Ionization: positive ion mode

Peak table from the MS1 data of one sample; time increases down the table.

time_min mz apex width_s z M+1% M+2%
15.02 607.563 3.6e1 5 - - -
15.03 507.464 8.2e1 4 - - -
15.03 702.537 7.5e1 6 - - -
15.03 600.482 6.7e1 8 - - -
15.03 463.390 5.7e1 11 - - -
15.03 473.373 5.6e1 5 - - -
15.03 409.350 5.6e1 8 - - -
15.03 513.409 5.5e1 9 - - -
15.03 174.955 5.3e1 3 - - -
15.03 411.357 5.1e1 4 - - -
15.03 474.396 4.7e1 13 - - -
15.03 525.501 4.7e1 7 - - -
15.03 455.427 4.6e1 4 - - -
15.03 568.461 3.8e1 8 - - -
15.03 644.489 3.4e1 11 - - -
15.03 291.252 3.3e1 3 - - -
15.03 286.907 3.0e1 6 - - -
15.03 419.335 8.5e1 7 - - -
15.03 517.439 6.9e1 11 - - -
15.03 396.329 6.8e1 4 - - -
15.03 443.328 5.6e1 6 - - -
15.03 580.574 5.1e1 3 - - -
15.03 526.526 4.6e1 4 - - -
15.03 596.600 3.9e1 5 - - -
15.03 458.346 3.5e1 4 - - -
15.04 467.424 7.8e1 13 - - -
15.04 642.513 5.5e1 4 - - -
15.04 436.375 5.2e1 9 - - -
15.04 515.419 4.8e1 6 - - -
15.04 563.519 4.8e1 6 - - -
15.04 686.528 3.9e1 5 - - -
15.04 432.349 3.3e1 5 - - -
15.04 249.877 3.3e1 9 - - -
15.04 533.364 3.1e1 5 - - -
15.05 658.512 1.1e2 13 - - -
15.05 498.398 9.0e1 11 - - -
15.05 524.502 7.5e1 6 - - -
15.05 549.494 7.3e1 10 - - -
15.05 574.521 6.0e1 5 - - -
15.05 408.358 6.0e1 16 - - -
15.05 629.518 4.1e1 4 - - -
15.05 660.492 3.5e1 5 - - -
15.06 529.435 1.1e2 5 - - -
15.06 502.427 6.5e1 6 - - -
15.06 488.412 5.9e1 6 - - -
15.06 609.605 3.5e1 8 - - -
15.06 393.315 3.4e1 6 - - -
15.06 414.397 3.1e1 7 - - -
15.07 466.427 1.3e2 33 - - -
15.07 475.402 1.1e2 28 - - -
15.07 702.525 9.1e1 11 - - -
15.07 423.345 8.8e1 12 - - -
15.07 491.426 8.0e1 12 - - -
15.07 590.557 7.8e1 7 - - -
15.07 557.462 6.9e1 8 - - -
15.07 462.392 6.3e1 5 - - -
15.07 426.396 5.6e1 13 - - -
15.07 190.978 4.4e1 20 - - -
15.07 565.539 4.3e1 6 - - -
15.07 256.914 3.9e1 7 - - -
15.07 398.361 3.1e1 3 - - -
15.08 542.447 8.7e1 4 - - -
15.08 465.403 7.8e1 3 - - -
15.08 144.981 7.4e1 12 - - -
15.08 551.509 7.0e1 4 - - -
15.08 180.951 4.8e1 10 - - -
15.08 659.510 4.8e1 6 - - -
15.09 482.456 1.5e2 5 - - -
15.09 182.959 1.3e2 11 - - -
15.09 479.422 8.4e1 12 - - -
15.09 423.352 7.9e1 6 - - -
15.09 558.488 6.9e1 6 - - -
15.09 153.950 6.2e1 29 - - -
15.09 489.404 6.0e1 3 - - -
15.09 554.446 5.2e1 4 - - -
15.09 461.368 5.0e1 6 - - -
15.09 554.549 4.8e1 4 - - -
15.09 790.586 4.7e1 17 - - -
15.09 419.340 9.2e1 3 - - -
15.09 491.422 8.1e1 5 - - -
15.09 702.539 7.8e1 4 - - -
15.09 454.362 7.5e1 8 - - -
15.09 396.334 6.7e1 4 - - -
15.09 592.569 6.4e1 4 - - -
15.09 335.275 6.2e1 12 - - -
15.09 585.488 5.4e1 11 - - -
15.09 561.491 5.3e1 5 - - -
15.09 443.334 5.1e1 4 - - -
15.09 434.356 4.8e1 7 - - -
15.09 431.331 4.6e1 5 - - -
15.09 511.391 4.4e1 6 - - -
15.09 327.257 3.6e1 5 - - -
15.09 313.245 3.5e1 4 - - -
15.09 351.258 3.0e1 8 - - -
15.09 834.622 3.0e1 5 - - -
15.10 438.388 1.1e2 24 - - -
15.10 560.509 8.8e1 9 - - -
15.10 469.451 6.2e1 4 - - -
15.10 588.537 5.9e1 7 - - -
15.10 145.955 5.5e1 17 - - -
